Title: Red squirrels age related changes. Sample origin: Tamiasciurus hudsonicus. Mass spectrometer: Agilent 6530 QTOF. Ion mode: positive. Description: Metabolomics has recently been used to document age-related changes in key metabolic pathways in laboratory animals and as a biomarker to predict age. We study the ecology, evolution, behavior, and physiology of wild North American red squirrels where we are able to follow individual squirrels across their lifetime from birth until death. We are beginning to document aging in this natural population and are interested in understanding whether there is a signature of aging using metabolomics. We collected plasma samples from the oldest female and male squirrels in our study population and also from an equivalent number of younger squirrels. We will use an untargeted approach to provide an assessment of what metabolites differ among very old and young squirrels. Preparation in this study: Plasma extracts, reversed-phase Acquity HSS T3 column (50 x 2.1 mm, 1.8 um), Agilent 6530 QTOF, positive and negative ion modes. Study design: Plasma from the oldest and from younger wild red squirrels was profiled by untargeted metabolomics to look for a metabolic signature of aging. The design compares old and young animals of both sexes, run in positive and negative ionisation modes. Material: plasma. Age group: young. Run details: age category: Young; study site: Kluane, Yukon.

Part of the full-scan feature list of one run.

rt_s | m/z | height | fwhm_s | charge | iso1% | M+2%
590 | 269.142 | 3.2e3 | 5 | - | - | -
593 | 241.105 | 2.9e3 | 6 | - | - | -
596 | 188.128 | 5.1e3 | 6 | - | - | -
597 | 210.110 | 9.4e3 | 5 | 1 | 12 | -
597 | 195.101 | 3.6e3 | 5 | 1 | 15 | -
599 | 149.003 | 2.9e3 | 31 | - | - | -
600 | 348.211 | 9.4e3 | 6 | 1 | 32 | 10
605 | 199.129 | 8.0e3 | 3 | - | - | -
606 | 831.696 | 5.1e3 | 4 | 3 | 100 | -
607 | 313.198 | 5.2e3 | 5 | 1 | 16 | -
613 | 520.334 | 1.0e4 | 4 | 1 | 29 | 6
614 | 503.307 | 7.4e3 | 4 | 1 | 31 | 8
615 | 107.071 | 1.1e4 | 5 | - | - | -
615 | 89.060 | 5.6e3 | 6 | - | - | -
617 | 207.158 | 3.9e3 | 6 | - | - | -
617 | 203.109 | 9.9e3 | 5 | 1 | 17 | -
619 | 244.096 | 4.4e3 | 5 | 1 | 22 | -
620 | 195.101 | 3.6e3 | 6 | - | - | -
622 | 305.212 | 3.9e3 | 5 | 1 | 19 | -
623 | 630.813 | 3.1e3 | 4 | 2 | 62 | -
623 | 131.107 | 2.7e3 | 4 | - | - | -
624 | 229.142 | 1.7e4 | 6 | 1 | 12 | -
624 | 207.159 | 5.0e3 | 5 | - | - | -
625 | 188.129 | 4.2e3 | 5 | - | - | -
625 | 210.113 | 2.8e3 | 5 | - | - | -
627 | 380.243 | 2.9e3 | 4 | 1 | 24 | -
628 | 184.994 | 3.1e3 | 41 | - | - | -
629 | 357.215 | 9.5e3 | 10 | 2 | 46 | -
633 | 207.158 | 4.0e3 | 5 | - | - | -
633 | 207.101 | 3.5e3 | 6 | - | - | -
633 | 229.141 | 1.5e4 | 5 | 1 | 15 | -
634 | 245.139 | 3.2e3 | 5 | - | - | -
634 | 285.132 | 5.4e3 | 5 | 1 | 19 | 15
635 | 184.994 | 2.8e3 | 5 | - | - | -
637 | 212.069 | 7.6e3 | 6 | 1 | 13 | -
637 | 189.079 | 3.1e3 | 7 | - | - | -
637 | 341.219 | 1.8e4 | 8 | 1 | 19 | -
637 | 130.066 | 9.0e3 | 6 | - | - | -
637 | 172.077 | 4.8e3 | 6 | - | - | -
640 | 227.127 | 4.4e3 | 5 | 1 | 24 | -
640 | 260.024 | 3.0e3 | 6 | - | - | -
640 | 184.991 | 2.8e3 | 4 | - | - | -
643 | 492.188 | 1.2e4 | 5 | 1 | 24 | 8
643 | 281.121 | 4.6e3 | 5 | 1 | 19 | -
643 | 257.059 | 3.7e3 | 5 | 2 | 38 | -
644 | 250.148 | 4.8e3 | 5 | - | - | -
645 | 186.149 | 1.0e4 | 6 | 1 | 14 | -
648 | 564.358 | 7.5e3 | 4 | 1 | 30 | -
648 | 569.315 | 1.6e4 | 4 | 1 | 27 | 9
648 | 296.153 | 6.2e3 | 4 | 2 | 22 | -
648 | 547.334 | 5.4e3 | 4 | 1 | 26 | -
649 | 233.079 | 1.1e4 | 5 | 1 | 16 | -
650 | 179.104 | 1.1e4 | 6 | 1 | 11 | -
650 | 285.096 | 5.8e3 | 5 | 1 | 16 | -
650 | 83.050 | 5.1e3 | 5 | - | - | -
650 | 184.993 | 3.2e3 | 18 | - | - | -
651 | 392.703 | 1.1e4 | 5 | 2 | 53 | -
651 | 171.149 | 4.7e3 | 5 | 1 | 15 | -
653 | 247.095 | 5.8e3 | 5 | 1 | 14 | -
655 | 183.099 | 5.5e3 | 6 | - | - | -
656 | 143.106 | 3.2e3 | 8 | - | - | -
657 | 97.102 | 4.2e3 | 6 | - | - | -
657 | 153.091 | 3.2e3 | 6 | - | - | -
657 | 284.058 | 5.9e3 | 6 | - | - | -
657 | 268.088 | 4.2e3 | 6 | - | - | -
657 | 125.542 | 3.3e3 | 5 | - | - | -
657 | 143.107 | 3.2e3 | 6 | - | - | -
657 | 245.097 | 2.7e3 | 6 | - | - | -
658 | 189.112 | 1.5e4 | 5 | 1 | 11 | -
658 | 125.096 | 1.2e4 | 6 | - | - | -
658 | 206.139 | 8.7e3 | 5 | - | - | -
658 | 134.547 | 8.2e3 | 5 | - | - | -
658 | 227.063 | 6.6e3 | 7 | 1 | 14 | -
658 | 415.164 | 5.8e3 | 4 | 1 | 21 | -
658 | 421.183 | 4.3e3 | 4 | - | - | -
658 | 283.052 | 3.5e3 | 5 | - | - | -
658 | 603.269 | 3.1e3 | 4 | 1 | 32 | -
658 | 203.128 | 3.0e3 | 6 | - | - | -
658 | 126.094 | 2.8e3 | 5 | - | - | -
662 | 236.016 | 7.0e3 | 7 | 1 | 15 | -
662 | 173.056 | 3.7e3 | 7 | - | - | -
662 | 287.050 | 3.2e3 | 5 | - | - | -
663 | 339.092 | 9.0e3 | 5 | 1 | 19 | -
663 | 195.040 | 8.8e3 | 5 | 1 | 12 | -
663 | 230.050 | 7.5e3 | 6 | - | - | -
663 | 253.066 | 6.8e3 | 6 | - | - | -
663 | 115.529 | 6.2e3 | 7 | - | - | -
663 | 357.130 | 5.8e3 | 5 | 1 | 27 | -
663 | 246.022 | 1.6e4 | 6 | 1 | 15 | -
663 | 189.023 | 1.1e4 | 6 | 1 | 14 | -
663 | 235.028 | 6.7e3 | 6 | - | - | -
663 | 277.040 | 6.2e3 | 6 | - | - | -
663 | 115.528 | 5.9e3 | 5 | - | - | -
664 | 105.070 | 3.1e3 | 6 | - | - | -
666 | 219.097 | 4.8e3 | 6 | 1 | 20 | -
668 | 251.127 | 4.3e3 | 7 | 1 | 17 | -
668 | 269.136 | 3.1e3 | 5 | - | - | -
668 | 224.107 | 3.0e3 | 5 | - | - | -
669 | 218.139 | 3.8e3 | 7 | - | - | -
670 | 201.112 | 8.2e3 | 8 | 1 | 17 | -
673 | 923.013 | 2.8e3 | 1073 | - | - | -
674 | 383.168 | 7.3e3 | 5 | 1 | 23 | -
674 | 184.991 | 3.1e3 | 14 | - | - | -
674 | 169.122 | 3.8e3 | 5 | 1 | 20 | -
675 | 167.142 | 3.3e3 | 5 | - | - | -
675 | 209.094 | 1.4e4 | 5 | 1 | 12 | -
675 | 151.052 | 5.2e3 | 5 | - | - | -
676 | 227.126 | 1.4e4 | 8 | 1 | 14 | -
676 | 155.106 | 4.6e3 | 9 | 1 | 17 | -
676 | 219.096 | 3.3e3 | 7 | - | - | -
677 | 195.100 | 7.9e3 | 8 | 1 | 14 | -
677 | 237.112 | 3.4e3 | 8 | - | - | -
679 | 217.048 | 1.5e4 | 5 | 1 | 14 | -
679 | 613.340 | 8.5e3 | 5 | 1 | 31 | 8
679 | 318.166 | 6.9e3 | 4 | 2 | 26 | -
679 | 163.040 | 6.8e3 | 5 | - | - | -
679 | 608.386 | 5.0e3 | 4 | 1 | 25 | 9
679 | 307.176 | 4.0e3 | 4 | 2 | 27 | -
679 | 591.359 | 3.6e3 | 4 | 1 | 34 | -
681 | 379.212 | 4.4e3 | 5 | 1 | 31 | -
681 | 401.194 | 3.6e3 | 6 | 1 | 22 | -
682 | 667.298 | 7.4e3 | 4 | 2 | 64 | -
683 | 383.168 | 4.1e3 | 5 | - | - | -
684 | 302.196 | 2.9e3 | 6 | - | - | -
691 | 229.141 | 6.3e3 | 5 | - | - | -
691 | 436.156 | 2.8e3 | 5 | - | - | -
695 | 273.160 | 1.6e4 | 5 | 1 | 19 | -
695 | 197.115 | 5.4e3 | 6 | - | - | -
695 | 139.111 | 3.9e3 | 5 | 1 | 15 | -
695 | 157.122 | 4.3e3 | 6 | 1 | 16 | -
695 | 209.116 | 2.9e3 | 7 | - | - | -
696 | 201.112 | 4.1e3 | 6 | - | - | -
697 | 223.097 | 3.7e3 | 8 | - | - | -
701 | 374.255 | 5.9e3 | 5 | 1 | 25 | -
701 | 831.317 | 4.7e3 | 14 | 2 | 83 | -
701 | 853.299 | 3.3e3 | 16 | 2 | 82 | -
701 | 363.218 | 3.0e3 | 5 | - | - | -
701 | 185.117 | 2.8e3 | 14 | - | - | -
701 | 791.339 | 1.8e4 | 15 | 2 | 81 | -
701 | 802.330 | 4.9e3 | 14 | 2 | 84 | -
701 | 246.113 | 3.8e3 | 5 | 1 | 26 | -
701 | 850.292 | 3.4e3 | 14 | 2 | 93 | -
702 | 268.097 | 5.1e3 | 4 | - | - | -
702 | 184.992 | 3.6e3 | 21 | - | - | -
702 | 842.308 | 3.3e3 | 16 | 2 | 81 | -
703 | 131.050 | 3.2e3 | 6 | - | - | -
704 | 227.127 | 6.2e3 | 5 | - | - | -
705 | 211.098 | 4.0e3 | 6 | - | - | -
706 | 383.169 | 1.5e4 | 5 | 1 | 19 | 6
706 | 343.177 | 8.5e3 | 5 | 1 | 20 | -
706 | 281.189 | 2.7e3 | 4 | 1 | 20 | -
707 | 533.237 | 4.3e3 | 5 | 1 | 36 | 23
708 | 657.368 | 4.3e3 | 4 | 1 | 33 | -
708 | 329.189 | 3.9e3 | 5 | - | - | -
708 | 340.178 | 5.7e3 | 4 | 2 | 39 | -
711 | 584.543 | 5.9e3 | 5 | 2 | 41 | -
711 | 584.292 | 5.1e3 | 4 | 2 | 75 | -
712 | 191.084 | 9.3e3 | 5 | 1 | 13 | -
712 | 212.069 | 3.1e3 | 6 | - | - | -
712 | 190.087 | 5.3e3 | 5 | - | - | -
713 | 213.068 | 4.2e3 | 7 | - | - | -
713 | 209.116 | 3.1e3 | 5 | - | - | -
713 | 184.990 | 3.7e3 | 16 | - | - | -
716 | 183.099 | 5.7e3 | 6 | 1 | 15 | -
716 | 125.096 | 2.7e3 | 6 | - | - | -
716 | 143.106 | 3.1e3 | 6 | - | - | -
718 | 267.123 | 1.1e4 | 9 | 1 | 15 | -
718 | 230.175 | 3.3e3 | 5 | - | - | -
719 | 408.239 | 3.1e3 | 5 | - | - | -
720 | 269.136 | 3.1e3 | 10 | 1 | 20 | -
721 | 297.171 | 3.0e3 | 4 | 1 | 19 | -
723 | 361.143 | 6.3e3 | 5 | 1 | 22 | -
724 | 383.167 | 4.7e3 | 9 | - | - | -
725 | 223.096 | 2.9e3 | 9 | - | - | -
728 | 343.180 | 3.3e3 | 5 | - | - | -
729 | 184.994 | 3.9e3 | 12 | - | - | -
730 | 188.071 | 6.4e3 | 4 | 1 | 17 | -
734 | 362.192 | 5.2e3 | 4 | 2 | 33 | -
734 | 308.153 | 3.7e3 | 6 | - | - | -
734 | 351.200 | 3.7e3 | 4 | 2 | 27 | -
734 | 359.713 | 2.8e3 | 4 | 2 | 43 | -
736 | 213.149 | 4.7e3 | 5 | - | - | -
736 | 234.153 | 3.1e3 | 6 | - | - | -
736 | 253.142 | 1.4e4 | 5 | 1 | 18 | 7
737 | 317.211 | 5.7e3 | 5 | 1 | 26 | -
737 | 238.076 | 3.3e3 | 9 | - | - | -
737 | 299.199 | 2.9e3 | 6 | - | - | -
737 | 151.076 | 8.6e3 | 10 | - | - | -
737 | 551.246 | 7.7e3 | 7 | 1 | 29 | 11
737 | 209.116 | 4.8e3 | 6 | - | - | -
737 | 546.291 | 3.5e3 | 4 | 1 | 25 | -
738 | 493.242 | 2.8e3 | 5 | 1 | 33 | -
739 | 301.119 | 3.0e3 | 7 | - | - | -
740 | 223.095 | 1.5e4 | 6 | - | - | -
740 | 251.136 | 7.6e3 | 4 | - | - | -
740 | 183.102 | 5.5e3 | 6 | 1 | 12 | -
740 | 165.092 | 3.2e3 | 5 | - | - | -
740 | 301.122 | 2.9e3 | 8 | - | - | -
740 | 334.221 | 3.1e3 | 7 | - | - | -
744 | 404.201 | 2.8e3 | 4 | 2 | 39 | -
